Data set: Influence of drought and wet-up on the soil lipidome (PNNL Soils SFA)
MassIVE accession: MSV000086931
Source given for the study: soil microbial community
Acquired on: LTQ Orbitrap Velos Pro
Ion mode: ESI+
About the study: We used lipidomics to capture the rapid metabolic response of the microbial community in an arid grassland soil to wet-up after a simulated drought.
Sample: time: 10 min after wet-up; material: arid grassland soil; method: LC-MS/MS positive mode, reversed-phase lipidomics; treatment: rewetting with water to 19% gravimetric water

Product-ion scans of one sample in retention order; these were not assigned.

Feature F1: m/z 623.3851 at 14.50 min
[567.3223   18%, 511.2595   100%, 455.1973   73%, 399.1348   13%]

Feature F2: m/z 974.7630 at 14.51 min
[974.7613   100%, 129.0545   1%, 101.0593   1%]

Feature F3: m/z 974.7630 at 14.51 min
[957.7968   17%, 956.8713   100%, 956.0693   36%, 938.8819   16%]

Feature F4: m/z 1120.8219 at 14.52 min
[1102.8743   100%, 1062.7719   35%]

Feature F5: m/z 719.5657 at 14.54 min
[701.6163   20%, 700.7959   5%, 691.5940   4%, 683.5527   3%, 607.1127   3%, 606.4619   100%, 588.5589   14%, 587.9456   2%, 578.5335   3%, 493.4156   3%, 475.4131   11%, 358.2763   10%, 245.1403   14%, 227.1201   3%]

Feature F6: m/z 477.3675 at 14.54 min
[460.4061   7%, 459.4506   100%, 458.5623   9%, 449.4605   6%, 445.3455   11%, 441.4574   14%, 435.3457   2%, 431.5195   3%, 421.2993   7%, 417.4145   3%, 413.3774   4%, 407.2249   3%, 395.2362   4%, 393.3652   2%]

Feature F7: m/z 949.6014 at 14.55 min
[949.6019   41%, 905.6127   3%, 875.5670   5%, 672.3159   3%, 671.3068   100%, 670.2980   33%, 639.2806   11%, 627.3163   12%, 625.3017   3%, 598.2772   6%, 597.2703   14%, 553.2799   3%, 525.2488   8%, 132.1017   3%]

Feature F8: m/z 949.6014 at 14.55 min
[931.7291   4%, 905.6719   3%, 889.6642   2%, 876.6659   3%, 875.6440   16%, 672.3432   10%, 671.3640   100%, 670.5699   15%, 597.3708   3%]

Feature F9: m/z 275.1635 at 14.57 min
[257.1437   100%, 247.1719   10%, 243.1049   5%, 233.1962   8%, 229.1712   8%, 219.0484   30%, 215.1667   7%, 207.0739   6%, 201.2115   6%, 191.1518   8%, 179.1682   4%, 165.1885   5%, 149.0844   20%, 123.0749   5%]

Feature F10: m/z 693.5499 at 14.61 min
[675.5771   8%, 467.3823   5%, 463.3878   12%, 449.3726   73%, 435.3940   18%, 421.3779   100%, 336.2897   4%, 282.2783   4%, 245.1854   29%, 231.1692   4%, 227.1750   12%, 199.1802   22%, 132.1016   9%, 115.0861   4%]

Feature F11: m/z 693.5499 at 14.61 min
[675.6166   34%, 674.7651   10%, 665.6486   3%, 657.6166   4%, 637.4393   3%, 594.5118   4%, 580.4601   100%, 562.5263   16%, 463.4475   3%, 449.3837   10%, 358.2603   12%, 245.1638   16%, 231.1345   3%, 227.0986   4%]

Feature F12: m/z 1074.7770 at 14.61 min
[1056.8011   15%, 1042.7762   6%, 1038.7914   11%, 984.8212   3%, 942.7808   22%, 928.6885   4%, 786.6523   10%, 770.6381   3%, 768.6533   5%, 750.6644   11%, 732.6261   3%, 718.6045   3%, 654.6269   100%, 622.5897   11%]

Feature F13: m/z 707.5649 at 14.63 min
[689.5964   3%, 548.4781   4%, 481.3983   7%, 463.3882   100%, 435.3938   100%, 368.3144   6%, 350.3046   9%, 245.1855   32%, 227.1751   13%, 200.1642   5%, 199.1802   33%, 164.0927   4%, 132.1016   7%, 109.1007   3%]

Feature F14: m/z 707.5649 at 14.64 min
[689.6071   20%, 688.7641   6%, 679.5758   4%, 671.5958   3%, 639.4022   2%, 595.1390   3%, 594.4632   100%, 576.5070   14%, 566.5402   2%, 481.4089   3%, 463.3917   9%, 358.2862   8%, 245.1539   12%, 227.1100   3%]

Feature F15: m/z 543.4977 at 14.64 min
[526.4494   3%, 525.5160   97%, 524.5505   4%, 515.4899   2%, 507.5257   100%, 497.4012   3%, 487.3855   5%, 459.3698   2%]

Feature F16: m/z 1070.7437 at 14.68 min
[1052.7856   30%, 905.6949   4%, 662.1596   3%, 661.3903   100%, 647.5139   4%, 643.4311   45%, 625.5422   3%, 592.4033   4%]

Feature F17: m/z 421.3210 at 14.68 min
[403.3829   100%, 393.2332   7%, 389.3359   8%, 385.4366   14%, 295.1499   11%, 294.1067   7%, 277.0968   28%, 276.1117   21%, 275.0399   12%, 157.0831   8%, 149.9850   11%, 149.0020   15%, 128.0427   9%, 127.0492   12%]

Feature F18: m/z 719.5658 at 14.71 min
[701.6093   30%, 700.7895   10%, 691.4984   3%, 683.5974   4%, 607.1229   3%, 606.5082   100%, 605.8699   11%, 588.5249   23%, 578.5154   3%, 493.3669   3%, 475.3849   16%, 358.2514   16%, 245.1218   18%, 227.1413   5%]

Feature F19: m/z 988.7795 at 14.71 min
[970.9063   100%, 698.6871   52%]

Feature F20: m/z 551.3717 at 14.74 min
[534.2922   4%, 533.4385   68%, 532.5138   20%, 515.5338   6%, 495.2730   72%, 483.3349   100%, 482.4977   9%, 481.3461   4%, 427.3713   9%, 425.2652   53%, 415.3411   6%, 361.2279   4%, 349.2980   5%, 347.1536   24%]

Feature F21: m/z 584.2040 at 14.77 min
[313.0949   6%, 312.0981   3%, 311.0977   5%, 239.0757   55%, 238.0796   34%, 237.0788   100%]

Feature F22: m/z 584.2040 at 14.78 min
[566.5219   4%, 565.4649   3%, 535.1453   100%, 534.4276   20%, 533.5804   4%, 373.0783   5%, 372.0750   2%, 313.1397   3%, 238.9926   12%, 238.0067   8%, 237.0171   18%]

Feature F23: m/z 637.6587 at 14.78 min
[620.5358   12%, 619.5129   100%, 601.5441   12%, 591.5321   5%, 581.4059   9%, 569.3978   45%, 551.3931   14%, 513.3478   4%, 496.4454   5%, 483.3077   15%, 467.2622   7%, 411.2503   53%, 326.3088   69%, 312.3117   14%]

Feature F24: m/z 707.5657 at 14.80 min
[689.5898   12%, 688.9006   2%, 679.5475   3%, 595.1423   2%, 594.4169   100%, 576.4160   15%, 481.3707   3%, 463.3403   9%, 358.2173   10%, 245.1152   15%, 227.0797   3%]

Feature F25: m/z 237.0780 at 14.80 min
[219.2656   100%, 216.2597   11%, 201.2062   22%, 195.1007   48%, 191.1815   22%, 181.1907   19%, 180.1696   6%, 177.2046   9%, 167.1120   12%, 163.1279   17%, 159.1251   5%, 153.0279   6%, 139.0803   5%, 123.1174   9%]

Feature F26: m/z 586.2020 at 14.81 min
[568.5667   8%, 567.5259   7%, 537.1827   100%, 536.3674   16%, 535.3160   3%, 375.1180   3%, 374.1413   2%, 373.1183   3%, 313.1625   2%, 241.0535   3%, 240.1241   4%, 239.0377   14%, 238.0627   6%, 237.0389   9%]

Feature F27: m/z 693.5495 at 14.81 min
[675.5790   6%, 577.5297   8%, 481.4005   6%, 463.3882   95%, 449.3725   14%, 435.3939   100%, 421.3784   17%, 350.3047   7%, 231.1701   28%, 227.1752   8%, 213.1593   9%, 199.1801   14%, 185.1645   17%, 132.1016   7%]

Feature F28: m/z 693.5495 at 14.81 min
[675.6088   37%, 674.7405   11%, 665.5189   6%, 657.5913   5%, 637.4058   4%, 619.6901   3%, 594.5112   46%, 580.4979   100%, 576.5446   6%, 562.5620   14%, 481.4916   3%, 463.4218   10%, 344.2652   9%, 231.1164   13%]

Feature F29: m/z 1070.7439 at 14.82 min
[1070.7356   100%, 1011.6495   84%, 661.3915   18%, 643.3791   59%, 625.3676   34%, 592.4688   21%, 564.4715   43%, 512.2883   14%, 479.3827   48%, 382.3678   22%, 330.1812   15%, 296.1964   19%, 201.1227   20%, 173.1281   18%]

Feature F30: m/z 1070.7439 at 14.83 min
[1053.7941   2%, 1052.8688   29%, 1052.1577   4%, 1011.7543   7%, 905.8519   4%, 887.7734   4%, 661.3759   100%, 647.3835   18%, 644.2808   3%, 643.3530   40%, 629.3685   7%, 625.4029   5%, 592.4739   4%]

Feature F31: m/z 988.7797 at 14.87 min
[988.7777   100%, 143.0702   2%, 111.0438   1%]

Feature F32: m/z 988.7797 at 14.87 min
[970.8784   100%]

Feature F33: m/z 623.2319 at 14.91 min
[606.4658   5%, 605.4952   100%, 604.5679   34%, 595.4645   4%, 587.4858   8%, 579.2778   5%, 567.3574   23%, 565.3116   21%, 555.3972   6%, 553.3869   4%, 497.2352   4%, 399.2824   5%, 381.1992   5%, 345.1108   11%]

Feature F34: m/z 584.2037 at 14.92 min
[313.0948   7%, 312.0981   2%, 311.0977   6%, 239.0756   55%, 238.0794   33%, 237.0788   100%, 163.0608   2%]

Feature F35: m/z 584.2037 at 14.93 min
[535.0637   100%, 533.3816   2%, 373.0353   5%, 313.0372   3%, 239.0127   12%, 238.0102   6%, 236.9925   16%]

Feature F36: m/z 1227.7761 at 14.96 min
[1221.8221   3%, 1209.8074   17%, 1195.8761   4%, 1100.3185   3%, 1099.6675   100%, 1098.0071   3%, 952.6261   63%, 861.4891   3%, 839.6978   9%, 839.0452   3%, 826.4675   38%, 713.5476   10%, 692.5336   6%, 536.4643   11%]

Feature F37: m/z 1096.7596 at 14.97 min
[1078.7728   24%, 931.8394   4%, 913.6541   2%, 679.3502   3%, 661.3872   100%, 647.3595   5%, 643.3912   48%, 625.4778   5%, 592.4996   6%]

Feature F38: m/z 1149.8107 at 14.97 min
[1132.6969   17%, 1131.7338   100%, 1117.7637   12%, 1113.8116   12%, 1105.8049   11%, 1063.6055   6%, 1011.6931   8%, 894.6519   8%, 893.7061   6%, 865.1973   7%, 628.4946   7%, 627.4717   18%, 610.4196   14%, 609.3719   7%]

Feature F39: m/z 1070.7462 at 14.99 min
[1053.8184   2%, 1052.7880   32%, 905.8015   5%, 665.5566   2%, 661.4168   8%, 647.4290   100%, 643.4152   2%, 629.4415   46%, 611.4734   5%, 578.4648   5%]

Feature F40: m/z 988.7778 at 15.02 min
[988.7770   100%, 143.0702   2%, 111.0438   1%]

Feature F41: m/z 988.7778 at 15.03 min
[970.9483   100%]

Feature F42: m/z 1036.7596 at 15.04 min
[1018.7983   33%, 923.7611   2%, 905.8075   7%, 887.7740   4%, 645.4921   4%, 627.4495   100%, 609.4279   38%, 591.4515   4%, 558.4965   6%]

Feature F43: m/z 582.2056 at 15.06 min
[564.5005   10%, 563.4457   7%, 533.1096   100%, 371.0741   7%, 311.0576   5%, 237.0053   32%]

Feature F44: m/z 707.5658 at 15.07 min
[689.5090   3%, 481.3976   3%, 463.3881   41%, 435.3936   100%, 417.3826   2%, 368.3147   4%, 350.3040   7%, 245.1854   28%, 227.1750   11%, 200.1641   4%, 199.1801   25%, 164.0921   2%, 155.1174   3%, 132.1015   5%]

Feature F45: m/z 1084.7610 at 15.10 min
[1066.7847   18%, 1034.8451   3%, 919.9207   3%, 689.4186   2%, 675.3572   7%, 661.4190   100%, 657.5385   3%, 643.4332   23%]

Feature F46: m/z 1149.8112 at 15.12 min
[1131.9335   100%, 1117.8607   10%, 1091.8661   9%, 1081.6967   8%, 978.3606   17%, 971.7154   12%, 907.6417   10%, 866.6545   10%, 791.5035   8%, 633.8588   8%, 603.9832   8%, 567.5986   9%, 541.6660   10%, 497.4594   20%]

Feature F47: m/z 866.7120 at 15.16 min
[866.7190   100%, 849.8533   10%, 848.7903   72%, 847.9850   14%, 834.6835   5%, 830.8024   11%, 822.7693   3%, 813.6938   3%, 806.8210   4%, 742.5231   3%, 724.4781   3%, 588.3171   4%, 507.5139   7%, 493.5470   6%]

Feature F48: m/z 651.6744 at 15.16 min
[609.5549   100%, 595.3569   3%, 591.5441   49%, 510.4872   20%, 481.4348   8%, 439.4246   22%, 436.4138   26%, 435.4313   9%, 376.3930   15%, 326.3406   30%, 307.1528   4%, 135.1163   2%, 95.0851   3%]

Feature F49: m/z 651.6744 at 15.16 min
[634.4832   3%, 633.5448   37%, 615.4933   3%, 609.5679   15%, 595.4526   3%, 591.5619   4%, 583.4128   2%, 510.5026   7%, 481.4321   2%, 326.3288   100%]

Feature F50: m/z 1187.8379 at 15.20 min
[1169.9122   100%, 1159.9635   6%, 1152.7377   5%, 1151.9517   19%, 1144.0750   6%, 1129.7949   6%, 1120.2375   6%, 1118.7976   8%, 919.8344   5%, 909.6358   9%, 891.5159   5%, 875.5801   6%, 757.3060   5%, 613.4225   5%]

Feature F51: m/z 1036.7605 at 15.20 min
[1019.9097   9%, 1018.8649   67%, 1004.9114   6%, 1000.8876   7%, 978.7207   4%, 923.7396   4%, 905.7822   6%, 628.0822   4%, 627.4324   100%, 613.4548   13%, 609.4113   33%, 595.4312   5%, 591.4104   6%, 558.3334   4%]

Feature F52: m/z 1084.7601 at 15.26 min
[1066.7021   24%, 675.3279   2%, 661.4034   100%, 643.3608   22%]

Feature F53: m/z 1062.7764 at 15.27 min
[1045.8706   2%, 1044.7626   35%, 931.7443   6%, 913.8168   3%, 645.5478   2%, 627.4061   100%, 609.4285   39%, 591.4698   4%, 558.4082   5%]

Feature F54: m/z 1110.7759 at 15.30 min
[1093.9540   3%, 1092.9569   30%, 1078.6968   3%, 1074.9028   3%, 1052.9309   14%, 1052.0996   4%, 945.8223   5%, 927.6778   2%, 675.5381   3%, 661.4214   100%, 643.4877   20%, 629.4934   2%, 628.4818   5%, 627.5181   5%]

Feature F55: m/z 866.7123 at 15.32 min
[849.6888   10%, 848.7391   100%, 838.5070   5%, 834.6852   5%, 830.7158   20%, 822.7762   5%, 820.8998   5%, 813.8320   4%, 798.6259   7%, 796.5770   4%, 790.8661   4%, 742.7339   4%, 726.6500   7%, 493.5190   4%]

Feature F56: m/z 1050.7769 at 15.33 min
[1032.8680   27%, 901.8677   4%, 627.4594   100%, 609.4380   23%, 591.4820   3%]

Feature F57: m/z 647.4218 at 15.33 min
[630.4287   2%, 629.5349   31%, 628.6662   7%, 605.6179   5%, 592.3651   3%, 591.4133   100%, 579.4689   4%, 536.3229   6%, 535.3152   48%, 506.5518   2%, 480.2874   5%, 479.2654   40%, 423.2576   9%, 379.2249   4%]

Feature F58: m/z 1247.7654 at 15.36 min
[1229.8438   23%, 1215.8207   5%, 1211.9108   3%, 1099.7031   100%, 1086.9990   3%, 952.6682   96%, 951.2385   4%, 861.5029   3%, 846.5594   53%, 839.5593   24%, 733.5217   14%, 698.5395   3%, 692.4952   11%, 556.2525   7%]

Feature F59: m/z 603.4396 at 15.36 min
[585.4973   24%, 584.5378   4%, 535.3831   100%, 533.4517   4%, 517.4316   3%, 479.3470   8%, 467.3198   10%, 465.3333   2%, 411.2809   7%, 409.2964   7%, 353.3292   4%]

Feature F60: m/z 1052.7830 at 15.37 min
[1035.5565   15%, 1034.7870   74%, 1024.9188   4%, 1016.6334   5%, 992.8146   4%, 940.0026   6%, 726.6914   7%, 630.3497   6%, 629.4590   72%, 628.4822   100%, 627.4725   49%, 611.5401   15%, 610.5520   18%, 609.5291   12%]

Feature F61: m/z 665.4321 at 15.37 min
[648.2739   2%, 647.4588   100%, 609.3903   32%, 591.4240   11%, 553.2794   3%, 401.4549   3%]

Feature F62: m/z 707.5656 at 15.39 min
[689.6526   24%, 688.7442   6%, 679.7401   4%, 671.6506   3%, 639.5200   2%, 605.5813   2%, 594.4962   100%, 576.4954   14%, 538.5772   3%, 481.3464   3%, 463.4298   8%, 358.2510   9%, 245.1554   15%, 227.1187   3%]

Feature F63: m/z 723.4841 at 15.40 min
[706.4977   9%, 705.6280   100%, 704.7021   33%, 687.6001   10%, 686.6625   4%, 677.6623   2%, 665.6224   4%, 663.7282   2%, 655.5383   4%, 568.6205   5%, 429.4200   3%, 425.3210   3%, 411.3506   6%, 353.3678   3%]

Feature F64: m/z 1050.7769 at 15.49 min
[1034.0249   4%, 1032.8507   33%, 1018.8510   2%, 1014.9691   2%, 982.6877   3%, 969.3222   3%, 937.6930   4%, 719.6885   2%, 628.3243   4%, 627.4272   100%, 609.4595   17%, 496.4397   2%]

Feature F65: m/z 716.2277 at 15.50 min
[698.6293   51%, 680.6172   93%, 662.6074   80%, 429.0870   34%, 359.0277   16%, 355.0693   100%, 353.3405   29%, 341.0169   40%, 300.2891   33%, 282.2785   47%, 281.0502   18%, 264.2681   16%, 237.0788   45%, 184.0729   41%]

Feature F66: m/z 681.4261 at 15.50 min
[663.6232   14%, 662.7166   6%, 647.4721   11%, 645.6415   3%, 639.6137   2%, 626.1410   3%, 625.3420   100%, 591.4592   3%, 569.3740   16%]

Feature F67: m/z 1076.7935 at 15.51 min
[627.4099   69%, 609.3940   100%, 533.3193   40%, 520.3165   41%, 519.4113   46%, 491.1413   41%, 461.5038   40%, 434.0798   40%, 427.2746   42%, 353.6582   38%, 296.1978   41%, 284.3401   38%, 256.2849   44%, 215.1425   46%]

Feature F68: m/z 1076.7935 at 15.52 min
[1059.9385   3%, 1058.8756   38%, 1048.7953   3%, 1044.8418   2%, 1040.9357   2%, 963.4044   2%, 945.9803   3%, 945.0161   3%, 656.6722   3%, 655.7770   2%, 627.4886   100%, 609.5598   15%, 591.4799   3%]

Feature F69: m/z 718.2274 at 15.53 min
[700.5658   53%, 699.5718   76%, 683.1234   76%, 681.6321   26%, 669.1656   100%, 668.2708   27%, 653.2206   16%, 447.0857   40%, 445.1497   20%, 431.0931   83%, 430.0842   33%, 429.0552   46%, 373.1175   23%, 371.0460   16%]

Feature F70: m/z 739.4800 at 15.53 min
[722.5421   7%, 721.6313   100%, 720.6980   62%, 707.4968   8%, 704.5438   5%, 703.6316   15%, 702.7372   5%, 694.6884   14%, 693.5314   16%, 681.7079   34%, 671.4600   4%, 483.5212   3%, 482.4965   3%, 411.3619   4%]

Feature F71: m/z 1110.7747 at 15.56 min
[1092.8669   28%, 1052.8510   2%, 945.6865   4%, 927.8419   2%, 679.4921   2%, 675.5400   7%, 661.3918   100%, 657.4879   5%, 643.3866   48%, 628.6477   2%, 625.4145   7%, 592.3428   5%]

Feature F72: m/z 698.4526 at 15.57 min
[681.4593   70%, 680.6231   100%, 679.6025   27%, 663.4437   2%, 662.6534   17%, 661.6140   4%, 649.5864   15%, 644.6432   2%, 638.5414   2%, 557.4427   2%]

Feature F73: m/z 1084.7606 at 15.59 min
[1066.7101   20%, 919.8033   3%, 661.4122   100%, 647.5540   3%, 643.3932   40%, 625.4399   4%, 592.4884   4%]

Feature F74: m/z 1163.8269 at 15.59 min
[1146.7958   13%, 1145.9000   100%, 1131.6221   5%, 1127.8234   21%, 1121.5875   6%, 1119.7932   11%, 1103.9039   5%, 1094.1893   8%, 1092.1940   5%, 1077.8949   5%, 959.7397   5%, 742.6149   7%, 710.8768   5%, 665.6901   5%]

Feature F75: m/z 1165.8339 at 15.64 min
[1148.9503   10%, 1147.8599   100%, 1133.9802   15%, 1129.8120   16%, 1121.8126   8%, 1107.9200   9%, 1106.5918   6%, 1101.9071   5%, 1097.8799   9%, 1096.9650   5%, 1096.1013   7%, 1076.5054   4%, 887.3944   5%, 852.8837   4%]

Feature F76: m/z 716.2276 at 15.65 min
[679.6004   4%, 429.0874   7%, 371.1027   4%, 359.0288   10%, 355.0693   49%, 341.0175   27%, 299.0626   5%, 285.0098   8%, 282.2773   3%, 281.0504   14%, 266.9979   9%, 237.0789   32%, 223.0639   5%, 184.0730   100%]

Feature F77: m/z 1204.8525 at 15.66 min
[1187.8676   16%, 1186.8408   100%, 1168.9761   28%, 1135.7372   9%, 1060.7561   9%, 968.7117   13%, 926.3956   9%, 918.7464   8%, 904.7792   12%, 886.6685   14%, 854.8245   10%, 850.7448   10%, 758.6346   13%, 694.7041   9%]

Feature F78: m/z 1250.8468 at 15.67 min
[1233.9657   26%, 1232.8850   100%, 1218.9961   8%, 1214.8447   12%, 1182.3280   9%, 1164.8779   18%, 1163.9124   15%, 1102.9094   8%, 994.8449   8%, 972.6183   7%, 837.5732   45%, 827.5210   20%, 791.8385   7%, 533.4721   7%]

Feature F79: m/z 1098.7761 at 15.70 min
[1081.9677   4%, 1080.7948   48%, 1062.9229   5%, 1054.8622   4%, 985.8943   6%, 967.9113   4%, 933.8369   4%, 804.7249   6%, 689.5272   28%, 675.5311   6%, 671.4645   12%, 661.4043   100%, 649.5132   4%, 643.4662   22%]

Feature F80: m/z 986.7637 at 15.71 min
[969.8199   23%, 968.8505   100%, 967.9296   20%]

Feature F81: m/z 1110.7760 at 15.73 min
[1092.8213   32%, 1066.8856   2%, 1052.9319   3%, 945.8402   4%, 679.5361   2%, 675.4103   6%, 661.4133   100%, 643.3788   49%, 625.5120   6%, 592.3928   7%]

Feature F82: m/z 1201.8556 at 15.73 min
[1184.9792   9%, 1183.8636   100%, 1170.0458   14%, 1165.7637   19%, 1158.2725   10%, 1143.8962   27%, 1141.8383   13%, 1117.9801   9%, 1084.7845   12%, 1056.4355   7%, 974.4202   8%, 935.7479   8%, 923.6791   6%, 789.5941   9%]

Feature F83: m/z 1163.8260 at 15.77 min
[1155.5189   8%, 1145.8644   100%, 1132.9661   9%, 1131.7936   30%, 1127.7841   33%, 1105.9032   19%, 1104.0308   11%, 1103.1218   8%, 1100.2090   11%, 1095.8417   10%, 851.5573   8%, 813.7048   8%, 773.6279   7%, 649.3591   8%]

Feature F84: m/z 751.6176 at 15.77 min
[733.6016   51%, 709.6656   47%, 691.6801   5%, 665.6421   43%, 647.6636   100%, 629.6481   20%, 605.6742   11%, 436.4802   2%]

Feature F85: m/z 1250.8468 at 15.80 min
[1233.9688   38%, 1232.9707   100%, 1219.1288   12%, 1215.3296   11%, 1204.9856   12%, 1180.0289   9%, 1165.0410   28%, 1102.5148   10%, 994.7817   10%, 973.7086   10%, 837.6592   22%, 827.4283   10%, 814.8144   14%, 515.1064   8%]

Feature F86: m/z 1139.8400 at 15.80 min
[1123.0868   19%, 1121.8979   100%, 1111.8518   12%, 1107.8806   13%, 1103.7926   17%, 994.6136   21%, 973.8129   14%, 868.9064   8%, 861.4680   11%, 793.9461   12%, 662.4250   43%, 661.6259   26%, 644.3607   44%, 643.4733   32%]

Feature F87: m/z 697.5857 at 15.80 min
[697.5844   13%, 680.5401   11%, 679.5937   45%, 678.6024   10%, 661.5585   6%, 648.5273   100%, 641.2861   3%, 639.4346   5%, 630.5457   14%, 592.5470   4%, 566.5063   11%, 498.4207   8%, 252.1316   4%, 250.0670   10%]

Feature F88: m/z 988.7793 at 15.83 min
[970.8104   100%]

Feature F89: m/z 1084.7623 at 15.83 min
[1084.7528   100%, 943.8455   4%, 797.0071   5%, 643.8657   4%, 643.3751   5%, 629.4338   5%, 578.4885   16%, 493.4001   12%, 446.6598   4%, 283.7829   4%, 261.0935   4%, 204.1218   11%, 201.1249   8%, 173.1311   6%]

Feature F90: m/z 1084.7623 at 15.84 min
[1066.7361   22%, 919.7979   5%, 901.8244   2%, 662.0329   3%, 661.4003   100%, 647.3965   3%, 643.3920   42%, 633.3994   6%, 625.3101   5%, 615.4505   4%, 592.3981   5%]

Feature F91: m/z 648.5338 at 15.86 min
[630.5656   100%, 606.5760   17%, 592.4515   23%, 552.4734   7%, 538.5365   8%, 536.5446   6%, 524.5228   8%, 507.4915   13%, 498.4012   7%, 470.4469   7%, 444.3998   7%, 430.3851   7%, 421.3969   8%, 250.1534   15%]
